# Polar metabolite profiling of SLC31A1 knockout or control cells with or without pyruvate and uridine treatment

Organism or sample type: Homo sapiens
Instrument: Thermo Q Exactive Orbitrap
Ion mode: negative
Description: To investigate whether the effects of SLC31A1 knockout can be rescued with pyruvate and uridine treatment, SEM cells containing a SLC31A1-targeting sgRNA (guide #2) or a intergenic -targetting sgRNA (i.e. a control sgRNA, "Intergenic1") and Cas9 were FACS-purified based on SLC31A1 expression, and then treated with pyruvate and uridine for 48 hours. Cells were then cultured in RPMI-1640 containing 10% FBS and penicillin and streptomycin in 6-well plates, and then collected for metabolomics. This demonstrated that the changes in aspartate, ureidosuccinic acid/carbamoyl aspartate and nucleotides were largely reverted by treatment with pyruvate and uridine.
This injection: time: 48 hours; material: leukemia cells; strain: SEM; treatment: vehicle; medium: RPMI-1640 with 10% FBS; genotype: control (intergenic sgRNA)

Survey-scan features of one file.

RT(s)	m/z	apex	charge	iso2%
615	103.004	8.3e5	-	-
615	149.046	1.2e5	-	-
615	107.024	9.9e4	-	-
615	112.999	9.8e4	-	-
615	153.992	8.6e4	-	-
615	154.048	7.3e4	-	-
615	367.070	7.0e4	-	-
616	369.032	2.0e5	-	-
617	127.004	1.1e6	-	-
617	106.023	4.2e5	-	-
617	86.025	2.6e5	-	-
617	172.025	2.2e5	-	-
617	463.074	1.3e5	-	-
617	115.040	9.9e4	-	-
617	112.004	8.9e4	-	-
617	441.068	7.3e4	-	-
618	363.002	1.4e6	1	-
618	385.027	2.6e5	-	-
618	387.042	1.5e5	-	-
618	355.016	1.5e5	-	-
618	105.023	9.4e4	-	-
618	109.029	8.8e4	-	-
618	229.012	8.5e4	-	-
618	102.020	7.8e4	-	-
618	152.035	7.6e4	-	-
618	198.004	7.2e4	-	-
620	361.022	1.7e5	-	-
620	125.002	1.4e5	-	-
620	233.030	1.2e5	-	-
621	394.035	1.0e5	-	-
621	78.959	6.0e5	-	-
621	322.045	3.8e5	-	-
621	394.032	2.7e5	-	-
621	459.078	1.7e5	-	-
621	329.052	9.2e4	-	-
621	382.551	7.6e4	-	-
621	231.015	7.6e4	-	-
621	271.046	7.3e4	-	-
623	395.028	1.0e6	1	-
623	377.017	7.7e5	1	-
623	112.988	4.5e5	-	-
623	348.026	3.2e5	-	-
623	376.021	1.9e5	-	-
623	187.025	1.8e5	-	-
623	318.016	1.7e5	-	-
623	275.022	1.4e5	-	-
623	176.936	1.3e5	-	-
623	350.038	1.2e5	-	-
624	407.084	5.6e5	1	-
624	261.949	7.1e5	1	-
624	319.012	6.5e5	1	-
624	295.068	5.6e5	1	-
624	71.014	4.0e5	-	-
624	362.006	3.7e5	-	-
624	333.060	3.3e5	1	-
624	333.028	1.7e5	-	-
624	350.026	1.6e5	-	-
624	243.062	1.4e5	-	-
624	305.033	1.2e5	-	-
624	356.063	1.2e5	-	-
624	365.037	9.0e4	-	-
624	197.999	7.3e4	-	-
625	461.058	6.1e5	1	-
625	273.073	2.7e5	-	-
625	465.091	1.2e5	-	-
625	437.075	9.1e4	-	-
625	279.073	7.9e4	-	-
626	389.073	1.6e5	1	-
626	133.018	1.4e5	-	-
626	194.947	1.3e5	-	-
626	213.041	1.0e5	-	-
626	304.039	9.6e4	-	-
626	199.025	8.8e4	-	-
626	170.010	8.0e4	-	-
626	87.045	7.9e4	-	-
626	152.036	7.5e4	-	-
626	143.035	7.0e4	-	-
627	365.054	8.6e4	-	-
627	88.988	6.2e5	-	-
627	345.059	2.4e5	-	-
627	259.023	2.3e5	-	-
627	259.046	2.1e5	1	-
627	222.062	1.5e5	-	-
627	421.063	1.3e5	-	-
627	521.059	9.1e4	-	-
627	333.047	8.4e4	-	-
627	129.056	8.0e4	-	-
627	151.051	7.9e4	-	-
627	174.013	7.6e4	-	-
627	216.929	7.0e4	-	-
628	303.036	7.0e5	-	-
629	349.023	1.2e6	-	-
629	161.046	9.5e5	-	-
629	431.084	3.8e5	1	-
629	125.024	2.7e5	-	-
629	379.069	2.7e5	-	-
629	257.030	1.7e5	-	-
629	507.044	1.7e5	-	-
629	365.073	1.6e5	-	-
629	153.990	1.4e5	-	-
629	481.065	1.3e5	-	-
629	395.064	1.2e5	-	-
629	125.995	1.0e5	-	-
629	536.058	1.0e5	-	-
629	107.999	9.2e4	-	-
629	357.970	8.3e4	-	-
629	347.003	7.3e4	-	-
630	392.016	9.1e5	-	-
630	380.065	8.3e5	1	-
630	537.054	3.4e5	1	-
630	521.115	1.3e5	-	-
630	539.070	1.2e5	1	-
630	279.036	2.2e5	-	-
630	326.974	1.8e5	-	-
630	322.050	1.6e5	-	-
630	134.987	1.5e5	-	-
630	201.041	1.5e5	-	-
630	159.030	1.3e5	-	-
630	493.064	1.2e5	-	-
630	277.038	1.2e5	-	-
630	321.028	1.2e5	-	-
630	171.067	8.4e4	-	-
630	357.047	7.5e4	-	-
630	165.029	7.4e4	-	-
630	426.982	7.3e4	-	-
632	168.991	5.4e5	-	-
632	239.077	1.7e5	-	-
632	169.014	1.5e5	-	-
632	324.066	1.2e5	-	-
632	124.040	9.9e4	-	-
632	185.112	9.4e4	-	-
632	197.913	8.8e4	-	-
632	599.111	7.3e4	-	-
632	276.044	7.2e4	-	-
633	247.046	5.5e5	-	-
633	149.009	1.8e5	-	-
633	123.056	9.8e4	-	-
633	120.999	9.7e4	-	-
633	328.938	8.6e4	-	-
633	338.074	8.4e4	-	-
633	634.048	8.4e4	-	-
633	237.025	8.1e4	-	-
633	266.088	7.6e4	-	-
635	207.004	2.5e5	-	-
635	579.103	1.9e5	1	-
635	145.051	1.4e5	-	-
635	135.013	1.4e5	-	-
635	115.076	1.2e5	-	-
635	343.031	9.9e4	-	-
635	160.025	8.7e4	-	-
635	142.051	8.4e4	-	-
635	439.074	7.9e4	-	-
635	140.035	7.3e4	-	-
636	135.024	1.3e6	-	-
636	88.988	1.2e6	-	-
636	99.009	1.1e6	-	-
636	135.023	6.0e5	-	-
636	134.988	5.9e5	-	-
636	228.997	5.3e5	-	-
636	112.988	3.3e5	-	-
636	113.024	2.8e5	-	-
636	467.085	2.3e5	1	-
636	452.993	2.2e5	1	-
636	195.051	2.0e5	-	-
636	531.084	1.4e5	-	-
636	424.055	1.3e5	-	-
636	105.757	1.1e5	-	-
636	556.979	1.1e5	-	-
636	272.041	1.0e5	-	-
636	124.994	9.5e4	-	-
636	422.789	8.6e4	-	-
636	536.959	8.5e4	-	-
638	135.035	1.4e6	-	-
638	135.071	7.1e5	-	-
638	207.025	3.6e5	-	-
638	157.012	3.4e5	-	-
638	72.993	3.3e5	-	-
638	135.047	2.4e5	-	-
638	135.020	2.3e5	-	-
638	310.989	1.5e5	-	-
638	89.006	1.3e5	-	-
638	74.001	1.1e5	-	-
638	206.934	1.1e5	-	-
638	248.050	8.3e4	-	-
638	363.057	7.5e4	-	-
638	598.104	7.0e4	-	-
639	459.001	1.8e5	-	-
639	117.019	1.6e6	-	-
639	217.036	1.4e6	1	-
639	261.025	7.1e5	1	-
639	351.038	6.6e5	-	-
639	307.048	5.5e5	-	-
639	71.014	4.0e5	-	-
639	273.025	3.6e5	-	-
639	365.085	3.0e5	-	-
639	438.982	2.3e5	1	-
639	350.042	2.2e5	-	-
639	197.977	2.1e5	-	-
639	197.009	1.4e5	-	-
639	306.052	1.4e5	-	-
